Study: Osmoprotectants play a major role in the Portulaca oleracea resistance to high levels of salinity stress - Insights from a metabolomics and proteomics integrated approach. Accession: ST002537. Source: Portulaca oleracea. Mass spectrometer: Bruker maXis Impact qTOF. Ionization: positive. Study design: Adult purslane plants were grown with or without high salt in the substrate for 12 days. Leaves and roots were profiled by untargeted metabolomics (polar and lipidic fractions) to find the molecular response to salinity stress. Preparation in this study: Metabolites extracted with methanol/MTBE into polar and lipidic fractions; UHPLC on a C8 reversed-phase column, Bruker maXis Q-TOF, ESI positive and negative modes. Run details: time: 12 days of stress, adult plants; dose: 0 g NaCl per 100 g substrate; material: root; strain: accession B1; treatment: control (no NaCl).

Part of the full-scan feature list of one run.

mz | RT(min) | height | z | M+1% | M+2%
327.2 | 4.18 | 1.9e3 | - | - | -
469.5 | 4.18 | 9.8e2 | - | - | -
440.9 | 4.18 | 8.7e2 | - | - | -
642.8 | 4.18 | 8.6e2 | - | - | -
913.7 | 4.18 | 8.5e2 | - | - | -
295.3 | 4.18 | 8.3e2 | - | - | -
783.6 | 4.18 | 8.2e2 | - | - | -
493.4 | 4.19 | 1.5e3 | - | - | -
471.4 | 4.19 | 1.2e3 | - | - | -
372.3 | 4.19 | 1.0e3 | - | - | -
527.3 | 4.19 | 1.0e3 | - | - | -
323.1 | 4.20 | 2.4e3 | - | - | -
538.5 | 4.20 | 1.4e3 | - | - | -
473.4 | 4.20 | 1.1e3 | - | - | -
297.9 | 4.21 | 1.7e3 | - | - | -
324.2 | 4.21 | 9.3e2 | - | - | -
875.0 | 4.21 | 8.1e2 | - | - | -
307.2 | 4.21 | 2.3e3 | - | - | -
983.7 | 4.21 | 1.2e3 | - | - | -
468.5 | 4.22 | 2.3e3 | - | - | -
553.5 | 4.22 | 1.6e3 | - | - | -
836.3 | 4.22 | 1.2e3 | - | - | -
353.3 | 4.23 | 1.2e3 | - | - | -
797.9 | 4.23 | 9.3e2 | - | - | -
623.0 | 4.23 | 9.2e2 | - | - | -
505.5 | 4.24 | 1.3e3 | - | - | -
299.9 | 4.24 | 1.0e3 | - | - | -
1071.3 | 4.24 | 1.0e3 | - | - | -
452.4 | 4.24 | 9.4e2 | - | - | -
739.2 | 4.24 | 9.2e2 | - | - | -
453.4 | 4.25 | 1.7e3 | - | - | -
523.9 | 4.25 | 1.2e3 | - | - | -
739.9 | 4.25 | 1.0e3 | - | - | -
751.5 | 4.25 | 9.6e2 | - | - | -
469.5 | 4.26 | 1.1e3 | - | - | -
327.2 | 4.26 | 1.7e3 | - | - | -
362.9 | 4.26 | 1.6e3 | - | - | -
554.5 | 4.26 | 9.2e2 | - | - | -
839.1 | 4.27 | 9.5e2 | - | - | -
1013.2 | 4.27 | 8.9e2 | - | - | -
285.0 | 4.28 | 2.3e3 | - | - | -
435.4 | 4.28 | 8.6e2 | - | - | -
451.5 | 4.29 | 2.1e3 | - | - | -
509.8 | 4.29 | 1.1e3 | - | - | -
836.6 | 4.29 | 9.8e2 | - | - | -
406.3 | 4.29 | 8.3e2 | - | - | -
1070.8 | 4.29 | 8.2e2 | - | - | -
306.9 | 4.30 | 9.7e2 | - | - | -
1522.0 | 4.30 | 9.4e2 | - | - | -
471.8 | 4.31 | 1.4e3 | - | - | -
719.9 | 4.31 | 1.1e3 | - | - | -
777.9 | 4.31 | 9.2e2 | - | - | -
549.4 | 4.31 | 8.4e2 | - | - | -
323.1 | 4.31 | 1.7e3 | - | - | -
1041.7 | 4.31 | 1.0e3 | 1 | 72 | -
523.4 | 4.34 | 1.8e3 | 1 | 38 | -
286.1 | 4.34 | 1.2e3 | - | - | -
521.4 | 4.34 | 1.2e3 | - | - | -
323.1 | 4.35 | 2.5e3 | - | - | -
454.5 | 4.35 | 1.9e3 | - | - | -
720.2 | 4.35 | 1.2e3 | - | - | -
569.5 | 4.36 | 1.2e3 | - | - | -
461.4 | 4.36 | 9.7e2 | - | - | -
738.6 | 4.36 | 9.5e2 | - | - | -
435.4 | 4.36 | 1.2e3 | - | - | -
417.4 | 4.36 | 1.0e3 | - | - | -
1012.7 | 4.36 | 8.8e2 | - | - | -
327.2 | 4.37 | 1.6e3 | - | - | -
424.9 | 4.37 | 1.4e3 | - | - | -
744.6 | 4.37 | 1.2e3 | - | - | -
331.9 | 4.37 | 1.1e3 | - | - | -
295.3 | 4.37 | 1.0e3 | - | - | -
339.3 | 4.37 | 8.9e2 | - | - | -
470.5 | 4.38 | 1.9e3 | - | - | -
491.4 | 4.38 | 1.5e3 | - | - | -
371.3 | 4.39 | 2.6e3 | - | - | -
430.9 | 4.39 | 9.4e2 | - | - | -
955.2 | 4.39 | 9.4e2 | - | - | -
345.1 | 4.40 | 1.2e3 | - | - | -
307.2 | 4.41 | 2.3e3 | - | - | -
475.4 | 4.41 | 1.1e3 | - | - | -
371.3 | 4.41 | 2.5e3 | - | - | -
411.4 | 4.41 | 9.5e2 | - | - | -
301.1 | 4.42 | 1.8e3 | - | - | -
327.2 | 4.42 | 1.6e3 | - | - | -
1522.0 | 4.42 | 9.8e2 | - | - | -
681.2 | 4.42 | 9.0e2 | - | - | -
788.6 | 4.43 | 2.0e3 | - | - | -
868.1 | 4.43 | 9.7e2 | - | - | -
430.9 | 4.43 | 9.1e2 | - | - | -
378.9 | 4.44 | 9.7e2 | - | - | -
685.4 | 4.45 | 1.3e3 | - | - | -
926.2 | 4.45 | 9.4e2 | - | - | -
433.3 | 4.45 | 9.1e2 | - | - | -
722.5 | 4.45 | 8.4e2 | - | - | -
307.2 | 4.45 | 2.2e3 | 1 | 32 | -
808.6 | 4.45 | 8.8e2 | - | - | -
686.4 | 4.46 | 1.5e3 | - | - | -
437.5 | 4.46 | 1.2e3 | - | - | -
295.3 | 4.46 | 8.6e2 | - | - | -
